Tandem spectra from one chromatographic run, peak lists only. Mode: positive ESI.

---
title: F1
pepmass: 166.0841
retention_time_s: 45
MZ: [77.035, 78.039, 91.051, 92.053, 102.044, 102.871, 103.051, 104.057, 108.048, 118.062, 119.068, 120.077, 121.084]
intensity: [11, 10, 20, 9, 15, 4, 100, 8, 3, 14, 6, 38, 3]

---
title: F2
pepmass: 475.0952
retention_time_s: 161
MZ: [112.050, 119.035, 136.058, 137.062, 152.056, 153.063, 161.054, 169.061, 189.084, 203.090, 216.086, 225.033, 244.128, 317.877, 353.231, 361.151, 396.272, 418.234]
intensity: [10, 13, 100, 15, 13, 10, 10, 13, 22, 10, 18, 10, 11, 10, 10, 10, 10, 12]

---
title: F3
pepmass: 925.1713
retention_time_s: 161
MZ: [136.060, 137.063, 161.049, 216.085, 343.020, 403.076, 469.721, 492.118, 522.995, 544.306, 583.241, 619.125, 637.132, 700.249, 743.588, 789.976, 922.012, 923.012]
intensity: [12, 9, 11, 12, 9, 8, 9, 9, 10, 9, 12, 9, 10, 10, 9, 8, 100, 26]

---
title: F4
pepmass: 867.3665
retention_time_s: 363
MZ: [193.010, 387.027, 387.214, 388.205, 424.837, 437.180, 451.436, 453.166, 454.169, 454.209, 455.174, 455.275, 456.782, 559.149, 578.975, 589.141, 601.509, 605.540]
intensity: [10, 9, 11, 10, 9, 27, 12, 100, 44, 17, 16, 9, 10, 9, 9, 11, 10, 14]

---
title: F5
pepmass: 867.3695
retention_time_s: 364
MZ: [270.975, 355.315, 437.191, 453.120, 453.166, 453.263, 454.169, 455.165, 455.258, 465.015, 511.875, 565.329, 586.741, 604.528, 607.541, 659.149, 775.095, 832.855]
intensity: [6, 6, 14, 5, 100, 6, 44, 20, 5, 6, 7, 5, 5, 6, 6, 6, 5, 6]

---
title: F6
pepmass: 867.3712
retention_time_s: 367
MZ: [453.167, 454.170, 455.168, 456.172]
intensity: [100, 33, 12, 3]

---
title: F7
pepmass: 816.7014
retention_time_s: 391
MZ: [106.995, 134.020, 141.010, 184.070, 185.084, 216.128, 221.036, 478.185, 482.699, 531.057, 536.877, 537.023, 546.979, 571.208, 612.213, 618.065, 746.006, 813.677]
intensity: [9, 10, 11, 100, 10, 9, 11, 11, 10, 10, 11, 9, 10, 10, 10, 12, 10, 11]

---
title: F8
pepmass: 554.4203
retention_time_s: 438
MZ: [85.099, 99.112, 171.020, 207.038, 212.085, 229.083, 242.282, 243.287, 261.137, 267.283, 288.944, 330.197, 335.126, 339.216, 351.097, 373.176, 459.207, 478.259]
intensity: [8, 10, 8, 8, 15, 8, 100, 15, 8, 8, 8, 9, 9, 8, 8, 9, 8, 10]

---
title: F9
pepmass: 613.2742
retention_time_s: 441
MZ: [97.062, 141.163, 142.950, 181.060, 184.074, 274.853, 300.323, 301.140, 305.269, 334.942, 335.123, 335.208, 336.124, 338.118, 350.013, 504.288, 526.282, 526.340]
intensity: [12, 13, 13, 13, 20, 12, 14, 29, 11, 17, 100, 12, 27, 14, 14, 11, 17, 12]

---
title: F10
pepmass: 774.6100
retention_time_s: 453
MZ: [109.103, 125.003, 146.976, 158.960, 173.088, 184.071, 185.086, 186.089, 247.241, 393.010, 557.482, 566.554, 577.523, 612.284, 630.557, 700.212, 711.488, 772.618]
intensity: [15, 12, 12, 12, 11, 100, 13, 12, 11, 13, 14, 12, 13, 11, 11, 13, 11, 11]

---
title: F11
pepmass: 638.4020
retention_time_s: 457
MZ: [104.103, 115.150, 162.045, 168.059, 184.070, 187.159, 236.033, 293.200, 297.865, 301.205, 363.280, 386.705, 392.209, 491.852, 497.334, 504.288, 510.291, 638.401]
intensity: [13, 12, 11, 10, 100, 10, 12, 12, 10, 14, 14, 12, 12, 14, 11, 16, 10, 12]

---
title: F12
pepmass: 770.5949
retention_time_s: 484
MZ: [86.094, 120.963, 125.005, 129.063, 136.110, 138.065, 146.981, 162.052, 164.005, 184.070, 185.072, 195.001, 341.301, 374.321, 579.535, 622.800, 655.047, 770.603]
intensity: [7, 7, 7, 7, 7, 7, 7, 7, 8, 100, 12, 16, 8, 9, 12, 7, 7, 8]

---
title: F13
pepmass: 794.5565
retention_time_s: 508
MZ: [80.949, 133.101, 184.071, 185.074, 186.080, 187.072, 225.149, 227.116, 265.264, 535.434, 537.432, 605.553, 606.552, 635.530, 658.443, 723.534, 737.479, 782.555]
intensity: [17, 15, 100, 23, 20, 15, 15, 15, 17, 44, 18, 91, 31, 30, 19, 17, 24, 15]

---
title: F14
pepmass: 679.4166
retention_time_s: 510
MZ: [91.053, 184.072, 221.137, 339.165, 374.117, 401.230, 495.267, 496.260, 536.500, 551.019, 551.326, 552.332, 607.387, 608.392, 663.451, 665.453, 677.399, 679.421]
intensity: [16, 38, 13, 13, 14, 14, 38, 13, 14, 17, 33, 26, 46, 18, 15, 13, 22, 100]

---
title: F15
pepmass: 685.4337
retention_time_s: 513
MZ: [133.133, 144.057, 168.064, 184.072, 216.921, 221.835, 256.822, 275.840, 325.208, 370.251, 442.225, 448.181, 457.360, 610.376, 657.705, 679.629, 682.482, 685.434]
intensity: [9, 11, 15, 12, 11, 10, 12, 16, 18, 10, 10, 11, 10, 11, 10, 11, 10, 100]

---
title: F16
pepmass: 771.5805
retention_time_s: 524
MZ: [184.070, 185.075, 185.111, 195.002, 204.079, 524.149, 579.362, 591.570, 592.567, 603.522, 628.986, 629.541, 630.539, 630.570, 631.564, 712.213, 761.600, 769.549]
intensity: [100, 11, 8, 10, 13, 7, 7, 7, 13, 7, 7, 17, 8, 10, 17, 7, 10, 12]

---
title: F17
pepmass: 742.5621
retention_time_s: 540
MZ: [121.097, 123.114, 146.979, 184.070, 185.072, 204.082, 308.297, 558.482, 559.486, 600.510, 603.532, 604.535, 605.549, 606.540, 682.477, 683.494, 684.498, 742.560]
intensity: [9, 7, 11, 100, 9, 10, 7, 25, 7, 7, 55, 16, 34, 8, 12, 11, 13, 15]

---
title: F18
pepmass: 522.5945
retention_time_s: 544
MZ: [127.144, 133.082, 162.048, 167.094, 184.073, 209.080, 211.088, 243.089, 262.164, 265.273, 267.123, 270.276, 297.221, 306.965, 426.393, 479.344, 506.528, 522.596]
intensity: [8, 7, 10, 9, 9, 8, 8, 10, 7, 8, 8, 8, 8, 9, 7, 7, 7, 100]

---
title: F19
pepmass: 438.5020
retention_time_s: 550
MZ: [148.140, 162.123, 182.116, 184.074, 186.214, 186.901, 194.150, 195.004, 204.128, 257.106, 258.321, 273.257, 276.045, 354.660, 372.926, 420.351, 436.391, 438.504]
intensity: [9, 11, 11, 12, 10, 12, 12, 11, 11, 8, 10, 12, 9, 9, 11, 9, 9, 100]

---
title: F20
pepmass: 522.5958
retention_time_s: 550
MZ: [83.081, 85.099, 109.103, 123.081, 151.006, 167.040, 168.033, 180.040, 184.073, 270.303, 339.279, 340.793, 376.081, 403.399, 423.957, 435.073, 489.990, 522.596]
intensity: [8, 8, 9, 9, 7, 7, 7, 11, 15, 11, 6, 8, 6, 7, 7, 9, 6, 100]

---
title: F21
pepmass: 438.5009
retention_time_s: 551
MZ: [83.086, 104.004, 155.009, 162.050, 171.148, 184.063, 186.108, 206.009, 253.099, 264.263, 270.295, 273.994, 296.142, 315.796, 352.152, 367.327, 393.250, 438.503]
intensity: [16, 11, 14, 13, 12, 13, 13, 9, 11, 9, 9, 9, 12, 9, 10, 12, 14, 100]

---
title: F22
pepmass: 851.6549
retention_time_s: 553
MZ: [52.919, 164.006, 184.071, 185.075, 206.092, 283.993, 599.618, 631.496, 652.624, 713.614, 723.484, 761.578, 782.566, 783.575, 792.587, 794.594, 849.690, 851.667]
intensity: [10, 10, 100, 17, 10, 14, 9, 10, 10, 10, 13, 14, 13, 12, 18, 11, 9, 17]

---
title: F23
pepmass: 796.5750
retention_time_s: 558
MZ: [101.069, 166.088, 184.069, 184.112, 185.109, 194.999, 204.085, 209.143, 337.264, 351.242, 355.289, 653.561, 655.561, 659.593, 663.444, 783.576, 792.593, 794.597]
intensity: [11, 12, 100, 12, 11, 12, 16, 12, 10, 11, 11, 13, 12, 15, 12, 15, 12, 26]

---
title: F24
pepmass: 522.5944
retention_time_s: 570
MZ: [62.016, 85.098, 184.074, 185.076, 188.218, 247.135, 252.268, 254.280, 270.315, 271.312, 282.293, 303.172, 369.395, 492.546, 502.228, 520.315, 520.379, 522.596]
intensity: [4, 4, 4, 4, 4, 4, 3, 5, 5, 8, 4, 4, 4, 6, 4, 4, 5, 100]

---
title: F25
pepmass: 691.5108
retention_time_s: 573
MZ: [124.996, 126.070, 184.072, 191.181, 264.272, 281.201, 339.285, 340.287, 353.237, 423.344, 550.480, 551.511, 552.607, 589.349, 688.475, 688.667, 689.502, 691.508]
intensity: [11, 9, 26, 10, 10, 10, 11, 10, 13, 11, 11, 10, 10, 9, 10, 12, 13, 100]

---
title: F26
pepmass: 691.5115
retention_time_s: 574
MZ: [128.103, 184.071, 207.095, 264.263, 282.280, 353.232, 371.247, 390.268, 390.374, 453.394, 537.519, 549.476, 561.413, 689.371, 689.498, 689.544, 689.606, 691.513]
intensity: [15, 45, 22, 14, 14, 41, 19, 17, 14, 15, 18, 14, 17, 15, 47, 16, 14, 100]

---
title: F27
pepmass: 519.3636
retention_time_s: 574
MZ: [86.101, 116.048, 135.117, 139.112, 211.036, 215.125, 219.238, 265.069, 277.202, 305.208, 367.034, 369.166, 407.205, 424.003, 471.908, 473.362, 517.391, 519.365]
intensity: [64, 50, 70, 69, 70, 66, 58, 55, 52, 51, 71, 54, 60, 60, 53, 58, 60, 100]

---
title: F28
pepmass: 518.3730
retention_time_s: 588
MZ: [85.099, 97.095, 127.081, 184.069, 197.016, 199.126, 216.178, 270.314, 277.211, 305.131, 306.285, 339.286, 361.192, 364.183, 369.360, 381.330, 501.399, 515.353]
intensity: [100, 98, 97, 88, 97, 97, 86, 95, 86, 89, 95, 94, 94, 89, 100, 88, 94, 97]

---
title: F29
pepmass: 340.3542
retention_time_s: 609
MZ: [54.050, 88.070, 118.082, 130.022, 161.067, 161.127, 187.088, 236.098, 240.798, 279.125, 281.124, 296.143, 296.334, 298.301, 302.228, 338.316, 338.679, 340.354]
intensity: [11, 15, 17, 12, 11, 9, 9, 15, 12, 9, 12, 19, 18, 14, 15, 10, 11, 100]

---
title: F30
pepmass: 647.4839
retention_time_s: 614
MZ: [146.978, 156.135, 167.061, 180.064, 195.096, 233.160, 264.268, 265.265, 266.282, 283.285, 295.093, 295.195, 315.059, 389.237, 631.623, 645.456, 645.543, 647.480]
intensity: [17, 17, 20, 23, 20, 17, 100, 20, 25, 23, 20, 19, 16, 16, 21, 33, 33, 63]

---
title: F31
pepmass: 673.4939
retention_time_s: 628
MZ: [180.106, 197.141, 264.265, 294.201, 335.222, 353.271, 369.230, 418.265, 457.308, 493.418, 501.354, 515.360, 577.516, 581.953, 654.984, 671.492, 671.601, 673.489]
intensity: [12, 12, 12, 12, 23, 12, 13, 13, 16, 13, 11, 17, 14, 14, 14, 15, 23, 100]

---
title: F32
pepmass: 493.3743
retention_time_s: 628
MZ: [125.091, 148.033, 184.897, 253.038, 270.317, 309.103, 327.111, 361.845, 367.920, 405.322, 406.323, 432.330, 433.318, 434.325, 434.403, 451.327, 454.322, 455.304]
intensity: [12, 10, 9, 9, 10, 11, 10, 14, 11, 100, 39, 13, 45, 43, 9, 43, 14, 13]

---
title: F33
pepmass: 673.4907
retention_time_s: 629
MZ: [81.063, 88.039, 133.079, 181.076, 237.253, 337.223, 365.222, 375.239, 391.229, 515.359, 564.503, 617.513, 670.464, 670.602, 671.467, 671.496, 671.612, 673.495]
intensity: [16, 17, 16, 18, 15, 17, 16, 17, 16, 22, 21, 15, 16, 19, 21, 21, 37, 100]

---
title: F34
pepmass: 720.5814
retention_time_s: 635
MZ: [86.098, 97.097, 120.063, 140.067, 184.072, 185.073, 190.097, 233.020, 239.239, 285.179, 421.276, 542.485, 577.521, 578.523, 605.552, 666.490, 718.497, 720.581]
intensity: [18, 12, 17, 13, 100, 13, 13, 18, 15, 14, 14, 14, 24, 30, 13, 17, 16, 13]

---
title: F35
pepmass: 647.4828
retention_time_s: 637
MZ: [113.132, 115.082, 147.009, 177.112, 193.986, 227.077, 234.028, 244.028, 257.245, 264.267, 265.265, 270.255, 282.272, 335.216, 618.466, 631.610, 645.469, 647.482]
intensity: [11, 11, 13, 11, 10, 11, 10, 11, 11, 68, 37, 10, 15, 17, 10, 20, 100, 61]

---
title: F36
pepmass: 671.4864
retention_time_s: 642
MZ: [95.081, 119.091, 123.114, 165.139, 226.862, 256.902, 270.073, 270.975, 293.208, 311.287, 333.234, 389.232, 390.225, 466.826, 493.385, 611.394, 668.785, 671.487]
intensity: [14, 15, 13, 14, 16, 14, 13, 15, 13, 15, 16, 25, 14, 14, 14, 14, 14, 100]

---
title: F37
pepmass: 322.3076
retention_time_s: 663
MZ: [61.052, 84.075, 97.051, 109.075, 110.056, 111.065, 123.090, 124.080, 161.124, 204.104, 214.116, 222.187, 239.085, 252.128, 280.174, 281.147, 320.166, 322.310]
intensity: [8, 10, 12, 7, 27, 9, 13, 12, 11, 8, 10, 10, 11, 9, 7, 10, 11, 100]

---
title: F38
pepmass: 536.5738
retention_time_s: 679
MZ: [88.073, 99.112, 130.115, 146.843, 208.892, 281.057, 281.295, 282.277, 282.308, 283.275, 283.334, 284.292, 318.788, 369.364, 485.888, 533.540, 534.559, 536.573]
intensity: [6, 5, 6, 7, 5, 5, 8, 37, 11, 9, 6, 12, 6, 5, 5, 5, 8, 100]

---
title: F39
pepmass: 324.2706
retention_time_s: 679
MZ: [99.013, 102.002, 112.017, 113.026, 118.059, 140.854, 144.973, 185.886, 187.096, 203.115, 211.880, 218.114, 238.124, 254.149, 263.139, 267.153, 267.176, 324.269]
intensity: [29, 12, 12, 15, 8, 11, 11, 9, 9, 12, 9, 9, 8, 11, 9, 9, 11, 100]

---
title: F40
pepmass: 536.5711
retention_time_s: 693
MZ: [114.087, 133.989, 176.064, 262.250, 274.756, 281.291, 282.274, 283.279, 284.289, 285.296, 298.316, 299.061, 299.304, 303.035, 318.794, 327.383, 500.142, 536.573]
intensity: [2, 2, 2, 8, 3, 2, 14, 3, 14, 4, 2, 4, 3, 2, 2, 2, 2, 100]

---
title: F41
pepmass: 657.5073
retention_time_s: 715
MZ: [120.004, 123.110, 135.113, 176.162, 237.086, 245.223, 252.985, 287.156, 316.992, 319.222, 339.281, 342.303, 361.276, 376.251, 478.099, 599.352, 601.554, 657.507]
intensity: [8, 7, 7, 10, 9, 8, 7, 7, 8, 12, 14, 7, 8, 7, 7, 8, 7, 100]

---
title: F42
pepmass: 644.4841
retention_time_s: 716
MZ: [91.000, 99.076, 176.061, 205.078, 305.201, 342.226, 426.237, 431.370, 477.221, 539.738, 558.534, 576.320, 576.496, 577.501, 577.609, 585.225, 641.510, 641.645]
intensity: [14, 14, 10, 9, 10, 10, 13, 10, 12, 9, 10, 10, 100, 34, 10, 10, 10, 11]

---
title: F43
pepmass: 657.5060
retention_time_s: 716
MZ: [121.096, 122.047, 135.110, 137.126, 176.064, 184.882, 252.871, 253.843, 265.263, 283.265, 319.226, 320.225, 340.303, 467.320, 527.469, 652.654, 654.584, 657.505]
intensity: [4, 5, 5, 5, 6, 5, 5, 5, 5, 5, 7, 5, 6, 5, 5, 4, 5, 100]

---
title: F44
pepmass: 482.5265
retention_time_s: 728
MZ: [87.969, 140.060, 158.959, 190.897, 207.086, 221.852, 226.256, 228.255, 234.990, 254.283, 255.278, 330.366, 345.243, 437.774, 464.517, 478.023, 480.547, 482.529]
intensity: [16, 15, 14, 17, 13, 15, 14, 17, 14, 14, 14, 16, 12, 18, 13, 13, 100, 80]

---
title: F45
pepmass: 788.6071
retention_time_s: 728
MZ: [99.078, 139.139, 158.964, 164.004, 184.070, 185.070, 261.185, 298.307, 328.050, 329.247, 341.309, 464.400, 474.920, 487.391, 524.366, 721.569, 784.578, 786.588]
intensity: [6, 7, 12, 6, 100, 12, 7, 8, 7, 6, 7, 7, 6, 6, 13, 7, 6, 18]

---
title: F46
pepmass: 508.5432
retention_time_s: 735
MZ: [89.061, 91.045, 104.999, 171.009, 184.884, 203.042, 254.278, 282.269, 282.334, 283.260, 293.131, 343.236, 422.814, 426.206, 453.781, 490.522, 493.502, 508.542]
intensity: [11, 11, 13, 11, 17, 14, 14, 16, 13, 11, 12, 14, 15, 11, 14, 14, 11, 100]

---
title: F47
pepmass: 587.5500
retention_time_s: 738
MZ: [82.942, 90.972, 117.087, 124.030, 185.031, 190.023, 200.948, 217.051, 218.092, 229.993, 281.002, 294.179, 383.112, 474.984, 476.380, 585.467, 585.534, 587.549]
intensity: [13, 20, 12, 11, 12, 17, 15, 13, 12, 12, 11, 12, 13, 12, 12, 13, 16, 100]

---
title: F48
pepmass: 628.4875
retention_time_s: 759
MZ: [135.002, 148.019, 150.097, 157.048, 283.326, 313.266, 355.975, 359.370, 378.181, 491.709, 560.500, 560.820, 561.502, 561.569, 577.499, 590.494, 591.489, 626.508]
intensity: [8, 8, 8, 7, 7, 8, 10, 7, 9, 8, 100, 9, 43, 9, 7, 8, 8, 8]

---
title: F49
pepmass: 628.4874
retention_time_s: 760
MZ: [110.102, 147.012, 148.033, 158.962, 166.101, 202.094, 229.143, 233.021, 236.966, 274.936, 314.329, 504.945, 509.252, 560.501, 561.503, 562.509, 563.519, 588.249]
intensity: [5, 6, 5, 10, 7, 5, 8, 8, 5, 5, 6, 5, 5, 100, 31, 10, 11, 6]

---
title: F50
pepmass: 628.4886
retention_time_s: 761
MZ: [90.971, 137.100, 162.990, 170.078, 182.090, 201.112, 301.963, 313.269, 320.257, 341.351, 427.206, 552.098, 560.502, 560.943, 561.507, 562.504, 626.548, 626.665]
intensity: [6, 4, 3, 4, 3, 3, 3, 4, 3, 4, 3, 4, 100, 3, 41, 17, 4, 4]

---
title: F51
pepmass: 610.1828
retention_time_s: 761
MZ: [147.061, 149.042, 167.054, 221.087, 239.096, 241.092, 266.997, 281.048, 285.008, 287.006, 299.059, 300.061, 301.055, 344.975, 355.070, 356.068, 357.065, 400.984]
intensity: [26, 30, 19, 17, 24, 16, 36, 18, 53, 16, 55, 34, 15, 26, 100, 30, 41, 16]

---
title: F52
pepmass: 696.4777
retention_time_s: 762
MZ: [216.112, 243.189, 253.789, 270.933, 312.306, 390.980, 474.512, 560.091, 560.501, 560.634, 561.501, 562.508, 564.503, 565.566, 676.628, 690.526, 693.512, 694.625]
intensity: [5, 5, 5, 4, 6, 5, 5, 4, 100, 4, 38, 12, 5, 4, 4, 5, 4, 12]

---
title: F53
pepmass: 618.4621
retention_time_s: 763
MZ: [80.942, 82.940, 149.013, 218.918, 225.073, 241.092, 336.321, 358.061, 362.260, 469.994, 512.971, 544.503, 560.436, 560.503, 561.503, 562.519, 604.647, 616.509]
intensity: [12, 10, 9, 12, 10, 9, 9, 9, 9, 11, 10, 12, 11, 100, 54, 13, 11, 9]

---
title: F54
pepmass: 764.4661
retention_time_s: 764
MZ: [98.917, 101.067, 158.961, 159.967, 184.074, 185.072, 226.077, 226.951, 230.129, 306.273, 428.656, 444.811, 560.505, 560.588, 561.496, 582.496, 681.604, 761.591]
intensity: [24, 18, 80, 18, 70, 19, 22, 100, 15, 17, 17, 17, 25, 20, 30, 17, 16, 33]

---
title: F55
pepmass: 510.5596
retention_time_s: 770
MZ: [177.988, 180.129, 206.096, 228.230, 230.259, 233.037, 239.029, 245.091, 254.288, 256.262, 256.298, 282.326, 283.286, 293.134, 295.149, 508.543, 508.583, 510.563]
intensity: [23, 25, 19, 26, 20, 18, 20, 17, 39, 25, 17, 21, 33, 19, 19, 41, 44, 100]

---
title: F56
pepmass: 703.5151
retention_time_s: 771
MZ: [140.103, 161.083, 164.002, 167.092, 168.111, 176.073, 184.074, 209.077, 233.036, 339.276, 362.994, 435.754, 555.341, 560.561, 600.620, 633.518, 633.566, 703.516]
intensity: [12, 14, 11, 18, 12, 12, 79, 13, 14, 13, 12, 12, 13, 13, 15, 19, 15, 100]

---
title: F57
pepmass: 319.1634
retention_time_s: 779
MZ: [107.057, 184.976, 211.105, 213.109, 214.116, 217.114, 222.075, 229.859, 236.099, 237.113, 240.110, 250.109, 260.123, 264.172, 281.124, 286.109, 303.141, 319.162]
intensity: [15, 16, 18, 26, 18, 18, 14, 19, 15, 49, 17, 14, 14, 17, 19, 18, 17, 100]

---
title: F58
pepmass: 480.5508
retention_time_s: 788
MZ: [101.056, 169.031, 176.062, 199.181, 213.009, 226.257, 226.946, 242.299, 254.281, 256.303, 282.316, 283.331, 319.100, 345.250, 371.157, 393.368, 465.522, 480.554]
intensity: [8, 6, 19, 7, 6, 9, 6, 8, 14, 8, 15, 7, 6, 8, 7, 9, 7, 100]

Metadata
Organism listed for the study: Homo sapiens
Acquired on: maXis
Preparation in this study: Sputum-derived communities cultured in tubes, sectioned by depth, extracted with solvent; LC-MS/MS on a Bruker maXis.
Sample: material: sputum culture section; treatment: untreated
Data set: 3D WinCF Tubes
MassIVE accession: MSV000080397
